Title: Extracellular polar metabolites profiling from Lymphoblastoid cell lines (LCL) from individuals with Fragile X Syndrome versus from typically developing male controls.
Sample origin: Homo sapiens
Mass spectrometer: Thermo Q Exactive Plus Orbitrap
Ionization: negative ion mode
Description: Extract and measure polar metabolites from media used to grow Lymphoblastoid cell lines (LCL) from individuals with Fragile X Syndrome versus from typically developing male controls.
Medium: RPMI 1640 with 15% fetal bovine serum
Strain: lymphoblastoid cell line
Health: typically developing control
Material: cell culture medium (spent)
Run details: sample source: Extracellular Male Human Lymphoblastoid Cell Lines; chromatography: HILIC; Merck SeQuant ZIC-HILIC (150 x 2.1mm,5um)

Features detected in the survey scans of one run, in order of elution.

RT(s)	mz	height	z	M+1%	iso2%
588	630.820	5.2e4	-	-	-
588	215.032	5.2e4	-	-	-
589	125.023	2.7e5	-	-	-
589	401.069	2.5e5	1	17	11
589	96.959	2.1e5	-	-	-
589	339.200	1.5e5	1	21	-
589	170.996	1.0e5	-	-	-
589	97.028	1.0e5	-	-	-
589	143.034	6.8e4	-	-	-
589	312.172	6.7e4	1	8	-
589	140.045	5.7e4	-	-	-
589	358.985	5.7e4	-	-	-
589	119.034	5.0e4	-	-	-
589	201.037	4.7e4	-	-	-
590	423.162	2.3e5	1	25	3
590	409.146	1.2e5	-	-	-
591	98.023	4.1e5	-	-	-
591	236.902	2.6e5	-	-	-
591	277.033	1.5e5	-	-	-
591	434.864	1.1e5	-	-	-
591	299.015	6.3e4	-	-	-
591	146.054	5.4e4	-	-	-
592	198.893	3.6e5	1	9	-
592	145.061	3.4e5	-	-	-
592	311.169	2.7e5	-	-	-
592	176.889	2.2e5	-	-	-
592	278.981	1.7e5	1	10	-
592	308.099	1.6e5	-	-	-
592	180.882	1.0e5	-	-	-
592	354.839	7.8e4	1	12	-
592	454.839	4.7e4	-	-	-
594	174.946	2.0e5	-	-	-
594	129.018	9.3e4	-	-	-
594	494.001	6.9e4	-	-	-
594	613.961	4.6e4	-	-	-
595	76.969	3.5e5	-	-	-
595	152.985	2.7e5	-	-	-
595	198.898	2.0e5	-	-	-
595	220.976	7.5e4	-	-	-
595	110.999	4.6e4	-	-	-
597	221.030	9.1e4	-	-	-
597	294.825	5.8e4	-	-	-
598	228.089	9.7e4	-	-	-
598	162.078	7.9e4	-	-	-
598	217.073	6.0e4	-	-	-
600	134.894	3.5e5	-	-	-
602	76.969	4.0e5	-	-	-
602	98.023	3.7e5	-	-	-
602	336.887	1.3e5	-	-	-
602	135.030	6.1e4	-	-	-
604	90.922	5.3e4	-	-	-
605	178.050	8.2e4	-	-	-
607	116.070	3.6e5	-	-	-
608	190.073	1.1e5	-	-	-
608	200.093	7.5e4	-	-	-
608	289.115	5.5e4	-	-	-
608	162.030	5.4e4	-	-	-
608	103.039	5.0e4	-	-	-
608	148.062	4.8e4	-	-	-
610	335.158	2.8e5	1	17	-
610	117.927	2.7e5	-	-	-
610	135.066	4.7e4	-	-	-
610	141.091	4.6e4	-	-	-
610	293.136	4.1e5	-	-	-
610	307.151	9.8e4	-	-	-
611	136.050	3.6e5	-	-	-
611	216.089	1.4e5	-	-	-
611	183.067	1.0e5	-	-	-
611	161.082	8.9e4	-	-	-
611	228.089	8.8e4	-	-	-
611	135.030	8.4e4	-	-	-
611	150.030	7.9e4	-	-	-
611	158.071	7.8e4	-	-	-
611	160.062	7.8e4	-	-	-
611	391.113	7.4e4	1	15	-
611	177.041	6.6e4	-	-	-
611	164.082	6.4e4	-	-	-
611	352.850	5.8e4	-	-	-
611	191.093	5.8e4	-	-	-
611	275.872	5.7e4	-	-	-
611	215.114	5.3e4	-	-	-
613	172.062	1.8e5	-	-	-
613	173.092	1.1e5	-	-	-
613	158.046	1.0e5	-	-	-
613	214.073	9.6e4	-	-	-
613	196.062	8.7e4	-	-	-
613	120.019	8.5e4	-	-	-
613	174.066	8.1e4	-	-	-
613	156.056	7.5e4	-	-	-
613	155.035	6.5e4	-	-	-
613	142.040	6.4e4	-	-	-
613	199.062	5.8e4	-	-	-
613	205.073	5.7e4	-	-	-
613	211.073	5.5e4	-	-	-
613	176.057	5.4e4	-	-	-
613	223.073	5.1e4	-	-	-
613	203.057	4.9e4	-	-	-
613	250.856	4.8e4	-	-	-
614	274.872	3.3e5	-	-	-
614	100.003	4.8e4	-	-	-
615	76.969	4.3e5	-	-	-
615	220.899	7.4e4	-	-	-
615	230.997	5.8e4	-	-	-
621	163.061	4.3e5	-	-	-
621	133.051	4.1e5	-	-	-
621	136.050	4.1e5	-	-	-
621	92.024	4.0e5	-	-	-
621	159.067	4.0e5	-	-	-
621	186.078	3.2e5	-	-	-
621	175.062	3.0e5	-	-	-
621	147.067	2.8e5	-	-	-
621	150.066	2.7e5	-	-	-
621	107.024	2.5e5	-	-	-
621	162.066	2.5e5	-	-	-
621	93.008	2.4e5	-	-	-
621	189.077	2.2e5	-	-	-
621	172.062	2.1e5	-	-	-
621	177.077	2.0e5	-	-	-
621	108.019	2.0e5	-	-	-
621	173.046	2.0e5	-	-	-
621	149.046	1.8e5	-	-	-
621	198.078	1.8e5	-	-	-
621	118.997	1.6e5	-	-	-
621	158.046	1.6e5	-	-	-
621	190.073	1.6e5	-	-	-
621	184.062	1.5e5	-	-	-
621	116.024	1.5e5	-	-	-
621	201.077	1.4e5	-	-	-
621	214.073	1.4e5	-	-	-
621	216.088	1.4e5	-	-	-
621	210.078	1.3e5	-	-	-
621	152.045	1.2e5	-	-	-
621	164.046	1.2e5	-	-	-
621	188.057	1.1e5	-	-	-
621	196.062	1.1e5	-	-	-
621	225.089	1.1e5	-	-	-
621	119.060	1.1e5	-	-	-
621	211.073	1.0e5	-	-	-
621	169.051	1.0e5	-	-	-
621	161.082	9.9e4	-	-	-
621	139.050	9.8e4	-	-	-
621	191.057	9.7e4	-	-	-
621	212.094	9.7e4	-	-	-
621	174.078	9.6e4	-	-	-
621	134.071	9.6e4	-	-	-
621	200.057	9.2e4	-	-	-
621	150.030	9.1e4	-	-	-
621	138.030	9.0e4	-	-	-
621	94.003	9.0e4	-	-	-
621	160.062	8.7e4	-	-	-
621	178.061	8.7e4	-	-	-
621	156.056	8.0e4	-	-	-
621	162.077	7.9e4	-	-	-
621	199.062	7.8e4	-	-	-
621	135.030	7.8e4	-	-	-
621	172.051	7.4e4	-	-	-
621	191.093	7.4e4	-	-	-
621	158.071	7.3e4	-	-	-
621	226.073	7.0e4	-	-	-
621	155.035	7.0e4	-	-	-
621	242.104	6.8e4	-	-	-
621	205.072	6.8e4	-	-	-
621	203.093	6.7e4	-	-	-
621	229.084	6.7e4	-	-	-
621	188.093	6.7e4	-	-	-
621	164.082	6.7e4	-	-	-
621	165.077	6.7e4	-	-	-
621	230.104	6.6e4	-	-	-
621	135.066	6.6e4	-	-	-
621	203.057	6.5e4	-	-	-
621	143.034	6.4e4	-	-	-
621	182.046	6.2e4	-	-	-
621	275.089	6.2e4	-	-	-
621	151.061	6.2e4	-	-	-
621	185.046	6.0e4	-	-	-
621	153.029	5.8e4	-	-	-
621	137.046	5.8e4	-	-	-
621	176.057	5.8e4	-	-	-
621	259.013	5.7e4	-	-	-
621	238.910	5.2e4	-	-	-
621	212.057	5.1e4	-	-	-
621	149.035	5.0e4	-	-	-
621	104.024	4.9e4	-	-	-
621	117.045	4.7e4	-	-	-
621	141.066	4.6e4	-	-	-
621	368.059	8.8e4	1	9	7
623	199.073	6.4e4	-	-	-
623	176.046	6.2e4	-	-	-
623	115.029	5.2e4	-	-	-
623	169.097	5.0e4	-	-	-
624	216.853	2.7e5	-	-	-
624	440.133	2.5e5	1	22	3
624	219.562	1.6e5	-	-	-
626	294.831	1.6e5	-	-	-
626	85.998	5.8e4	-	-	-
626	295.831	5.6e4	-	-	-
630	190.035	9.2e4	-	-	-
630	168.980	7.3e4	-	-	-
631	146.045	3.4e5	-	-	-
631	192.911	1.3e5	-	-	-
